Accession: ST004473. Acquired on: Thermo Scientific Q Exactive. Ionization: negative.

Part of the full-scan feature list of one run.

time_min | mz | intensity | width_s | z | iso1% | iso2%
3.61 | 255.102 | 1.4e5 | 9 | 1 | 17 | -
3.61 | 132.057 | 8.9e4 | 2 | - | - | -
3.61 | 107.036 | 6.0e4 | 8 | - | - | -
3.61 | 120.057 | 5.8e4 | 5 | - | - | -
3.61 | 72.943 | 5.2e4 | 14 | - | - | -
3.61 | 313.908 | 5.0e4 | 36 | - | - | -
3.62 | 276.932 | 8.6e4 | 39 | - | - | -
3.63 | 254.221 | 1.8e5 | 35 | - | - | -
3.63 | 137.987 | 7.2e4 | 18 | - | - | -
3.63 | 122.025 | 4.8e4 | 71 | - | - | -
3.64 | 264.008 | 1.5e5 | 15 | 1 | 13 | -
3.64 | 329.153 | 5.7e4 | 13 | - | - | -
3.66 | 87.003 | 4.1e4 | 20 | - | - | -
3.68 | 74.024 | 4.0e4 | 4 | - | - | -
3.69 | 255.104 | 1.1e5 | 5 | - | - | -
3.70 | 294.179 | 9.1e4 | 21 | - | - | -
3.71 | 315.254 | 8.8e4 | 19 | - | - | -
3.71 | 397.332 | 4.0e4 | 29 | - | - | -
3.71 | 181.941 | 4.0e4 | 17 | - | - | -
3.72 | 158.125 | 3.1e5 | 10 | - | - | -
3.73 | 183.066 | 7.0e4 | 39 | - | - | -
3.75 | 106.041 | 4.0e5 | 6 | - | - | -
3.75 | 257.240 | 1.6e5 | 10 | - | - | -
3.77 | 221.155 | 6.6e4 | 32 | - | - | -
3.78 | 249.052 | 2.3e5 | 29 | - | - | -
3.78 | 95.010 | 4.6e4 | 24 | - | - | -
3.79 | 293.176 | 4.3e5 | 29 | - | - | -
3.79 | 236.105 | 7.3e4 | 18 | - | - | -
3.81 | 242.221 | 1.5e5 | 27 | - | - | -
3.82 | 117.004 | 4.3e4 | 38 | - | - | -
3.82 | 144.101 | 4.1e4 | 5 | - | - | -
3.83 | 118.030 | 1.4e5 | 33 | - | - | -
3.84 | 181.077 | 7.3e4 | 14 | - | - | -
3.84 | 95.010 | 3.8e4 | 5 | - | - | -
3.85 | 157.998 | 2.5e5 | 4 | - | - | -
3.85 | 118.005 | 4.1e4 | 117 | - | - | -
3.89 | 418.326 | 2.3e5 | 22 | 1 | 14 | -
3.89 | 105.979 | 9.5e4 | 15 | - | - | -
3.90 | 168.030 | 5.4e4 | 58 | - | - | -
3.91 | 179.035 | 3.1e5 | 23 | - | - | -
3.91 | 186.104 | 1.5e5 | 63 | - | - | -
3.91 | 81.046 | 1.3e5 | 31 | - | - | -
3.91 | 339.927 | 6.9e4 | 17 | - | - | -
3.91 | 683.584 | 5.9e4 | 21 | - | - | -
3.91 | 357.938 | 4.6e4 | 14 | - | - | -
3.92 | 119.947 | 4.1e5 | 65 | - | - | -
3.92 | 94.005 | 1.8e5 | 143 | - | - | -
3.92 | 346.260 | 3.9e4 | 14 | - | - | -
3.93 | 165.041 | 1.9e5 | 20 | - | - | -
3.93 | 239.060 | 1.9e5 | 19 | - | - | -
3.93 | 191.108 | 1.0e5 | 46 | - | - | -
3.93 | 205.160 | 9.2e4 | 23 | - | - | -
3.93 | 391.289 | 8.4e4 | 17 | - | - | -
3.93 | 313.079 | 7.7e4 | 23 | - | - | -
3.93 | 158.956 | 7.0e4 | 40 | - | - | -
3.93 | 145.050 | 4.6e4 | 27 | - | - | -
3.94 | 367.358 | 9.7e4 | 17 | 1 | 28 | -
3.94 | 255.365 | 8.2e4 | 10 | - | - | -
3.94 | 160.954 | 6.4e4 | 41 | - | - | -
3.94 | 87.003 | 4.2e4 | 13 | - | - | -
3.95 | 157.998 | 2.3e5 | 7 | - | - | -
3.95 | 248.973 | 2.3e5 | 53 | - | - | -
3.95 | 223.028 | 1.6e5 | 38 | - | - | -
3.95 | 396.348 | 1.6e5 | 19 | - | - | -
3.95 | 225.186 | 1.5e5 | 18 | - | - | -
3.95 | 134.025 | 1.3e5 | 34 | - | - | -
3.95 | 332.916 | 1.1e5 | 11 | - | - | -
3.95 | 141.011 | 8.8e4 | 27 | - | - | -
3.95 | 369.301 | 4.9e4 | 19 | - | - | -
3.95 | 459.327 | 4.8e4 | 17 | - | - | -
3.95 | 487.328 | 4.7e4 | 11 | - | - | -
3.95 | 196.025 | 4.6e4 | 26 | - | - | -
3.95 | 395.390 | 4.0e4 | 14 | - | - | -
3.96 | 213.186 | 2.5e5 | 16 | - | - | -
3.96 | 145.087 | 1.4e5 | 15 | - | - | -
3.96 | 107.050 | 1.4e5 | 20 | - | - | -
3.96 | 161.044 | 1.1e5 | 11 | - | - | -
3.96 | 213.015 | 8.7e4 | 19 | - | - | -
3.96 | 270.252 | 7.7e4 | 36 | - | - | -
3.96 | 266.151 | 7.2e4 | 14 | - | - | -
3.96 | 353.201 | 6.0e4 | 12 | - | - | -
3.96 | 339.327 | 5.6e4 | 14 | - | - | -
3.96 | 149.009 | 4.2e4 | 37 | - | - | -
3.96 | 283.112 | 4.1e4 | 14 | - | - | -
3.96 | 133.077 | 3.9e4 | 44 | - | - | -
3.97 | 133.992 | 5.6e4 | 9 | - | - | -
3.97 | 341.270 | 5.4e4 | 15 | - | - | -
3.97 | 381.374 | 5.3e4 | 16 | - | - | -
3.97 | 287.612 | 4.5e4 | 24 | - | - | -
3.97 | 268.236 | 4.1e4 | 10 | - | - | -
3.98 | 98.949 | 2.8e5 | 15 | - | - | -
3.98 | 100.946 | 9.7e4 | 13 | - | - | -
3.98 | 328.109 | 5.9e4 | 10 | - | - | -
3.98 | 153.031 | 4.1e4 | 18 | - | - | -
3.98 | 213.964 | 3.9e4 | 9 | - | - | -
3.99 | 162.056 | 2.9e5 | 11 | 1 | 12 | -
3.99 | 365.118 | 1.7e5 | 6 | 1 | 16 | -
3.99 | 293.179 | 1.7e5 | 11 | - | - | -
3.99 | 110.976 | 1.2e5 | 12 | - | - | -
3.99 | 239.202 | 1.1e5 | 32 | - | - | -
3.99 | 257.240 | 8.7e4 | 6 | - | - | -
3.99 | 161.036 | 7.1e4 | 13 | - | - | -
3.99 | 279.164 | 6.8e4 | 14 | - | - | -
3.99 | 401.094 | 5.7e4 | 6 | - | - | -
3.99 | 313.239 | 5.0e4 | 16 | - | - | -
3.99 | 337.311 | 5.0e4 | 15 | - | - | -
3.99 | 249.088 | 4.8e4 | 7 | - | - | -
4.00 | 297.244 | 4.4e5 | 10 | 1 | 19 | -
4.00 | 214.109 | 2.6e5 | 6 | - | - | -
4.00 | 512.268 | 2.3e5 | 7 | 1 | 25 | -
4.00 | 421.227 | 1.8e5 | 12 | 1 | 19 | -
4.00 | 148.952 | 1.6e5 | 48 | - | - | -
4.00 | 108.022 | 1.5e5 | 13 | - | - | -
4.00 | 309.174 | 1.2e5 | 11 | - | - | -
4.00 | 248.080 | 9.9e4 | 15 | - | - | -
4.00 | 215.119 | 8.5e4 | 6 | - | - | -
4.00 | 173.004 | 8.2e4 | 6 | - | - | -
4.00 | 255.363 | 7.9e4 | 5 | - | - | -
4.00 | 123.045 | 6.4e4 | 15 | - | - | -
4.00 | 108.045 | 5.9e4 | 13 | - | - | -
4.00 | 141.046 | 4.8e4 | 19 | - | - | -
4.00 | 205.062 | 4.5e4 | 5 | - | - | -
4.00 | 196.843 | 4.3e4 | 6 | - | - | -
4.00 | 157.053 | 4.2e4 | 4 | - | - | -
4.00 | 243.054 | 4.1e4 | 4 | - | - | -
4.00 | 182.988 | 4.0e4 | 58 | - | - | -
4.00 | 321.211 | 4.0e4 | 15 | - | - | -
4.00 | 283.416 | 3.9e4 | 5 | - | - | -
4.01 | 298.943 | 3.8e5 | 13 | - | - | -
4.01 | 136.040 | 2.8e5 | 10 | - | - | -
4.01 | 185.155 | 2.2e5 | 8 | 1 | 12 | -
4.01 | 132.082 | 2.1e5 | 6 | - | - | -
4.01 | 187.098 | 1.2e5 | 18 | - | - | -
4.01 | 167.035 | 1.0e5 | 13 | - | - | -
4.01 | 181.992 | 7.2e4 | 17 | - | - | -
4.01 | 241.039 | 6.6e4 | 6 | - | - | -
4.01 | 135.945 | 5.3e4 | 7 | - | - | -
4.01 | 162.002 | 4.9e4 | 4 | - | - | -
4.01 | 337.206 | 4.6e4 | 13 | - | - | -
4.01 | 250.030 | 4.0e4 | 3 | - | - | -
4.01 | 140.986 | 3.9e4 | 9 | - | - | -
4.02 | 393.278 | 2.4e5 | 7 | 1 | 24 | 29
4.02 | 327.077 | 1.8e5 | 9 | - | - | -
4.02 | 365.247 | 1.6e5 | 7 | 1 | 18 | 54
4.02 | 203.083 | 1.5e5 | 6 | - | - | -
4.02 | 84.009 | 1.5e5 | 10 | - | - | -
4.02 | 248.033 | 1.2e5 | 5 | - | - | -
4.02 | 295.228 | 1.1e5 | 8 | - | - | -
4.02 | 300.114 | 9.5e4 | 6 | - | - | -
4.02 | 191.979 | 9.1e4 | 6 | - | - | -
4.02 | 372.304 | 7.9e4 | 10 | - | - | -
4.02 | 329.153 | 7.0e4 | 7 | - | - | -
4.02 | 124.984 | 6.8e4 | 4 | - | - | -
4.02 | 291.210 | 5.7e4 | 5 | - | - | -
4.02 | 463.283 | 5.0e4 | 6 | - | - | -
4.04 | 146.025 | 4.1e5 | 28 | - | - | -
4.04 | 217.062 | 3.9e5 | 5 | - | - | -
4.04 | 173.072 | 2.8e5 | 6 | - | - | -
4.04 | 97.965 | 1.6e5 | 9 | - | - | -
4.04 | 371.065 | 1.3e5 | 5 | - | - | -
4.04 | 144.035 | 8.1e4 | 8 | - | - | -
4.04 | 201.103 | 6.8e4 | 4 | - | - | -
4.04 | 212.129 | 5.7e4 | 4 | - | - | -
4.04 | 117.046 | 5.1e4 | 7 | - | - | -
4.04 | 255.197 | 4.9e4 | 6 | - | - | -
4.04 | 189.067 | 4.5e4 | 10 | - | - | -
4.04 | 158.028 | 3.9e4 | 5 | - | - | -
4.04 | 267.197 | 3.9e4 | 5 | - | - | -
4.07 | 369.068 | 3.8e5 | 6 | - | - | -
4.07 | 93.035 | 2.5e5 | 12 | - | - | -
4.07 | 162.020 | 2.4e5 | 7 | - | - | -
4.07 | 289.102 | 2.3e5 | 6 | - | - | -
4.07 | 349.087 | 1.8e5 | 6 | - | - | -
4.07 | 208.044 | 1.7e5 | 6 | - | - | -
4.07 | 229.044 | 1.7e5 | 6 | - | - | -
4.07 | 254.023 | 1.5e5 | 4 | - | - | -
4.07 | 165.019 | 1.4e5 | 10 | - | - | -
4.07 | 299.259 | 1.4e5 | 6 | - | - | -
4.07 | 305.097 | 1.4e5 | 6 | - | - | -
4.07 | 131.038 | 1.3e5 | 6 | - | - | -
4.07 | 233.003 | 1.2e5 | 7 | - | - | -
4.07 | 149.061 | 1.2e5 | 7 | - | - | -
4.07 | 165.056 | 1.1e5 | 7 | - | - | -
4.07 | 158.127 | 1.1e5 | 32 | - | - | -
4.07 | 200.093 | 1.1e5 | 6 | - | - | -
4.07 | 118.066 | 1.0e5 | 11 | - | - | -
4.07 | 218.093 | 9.1e4 | 28 | - | - | -
4.07 | 150.056 | 8.5e4 | 12 | - | - | -
4.07 | 381.192 | 7.9e4 | 6 | - | - | -
4.07 | 592.364 | 7.8e4 | 7 | - | - | -
4.07 | 227.165 | 7.1e4 | 4 | - | - | -
4.07 | 279.161 | 6.8e4 | 9 | - | - | -
4.07 | 311.223 | 6.7e4 | 7 | - | - | -
4.07 | 131.071 | 6.4e4 | 32 | - | - | -
4.07 | 92.051 | 6.2e4 | 7 | - | - | -
4.07 | 264.088 | 5.2e4 | 10 | - | - | -
4.07 | 253.145 | 5.0e4 | 6 | - | - | -
4.07 | 168.057 | 4.4e4 | 22 | - | - | -
4.09 | 214.072 | 3.6e5 | 4 | - | - | -
4.09 | 116.051 | 3.3e5 | 7 | - | - | -
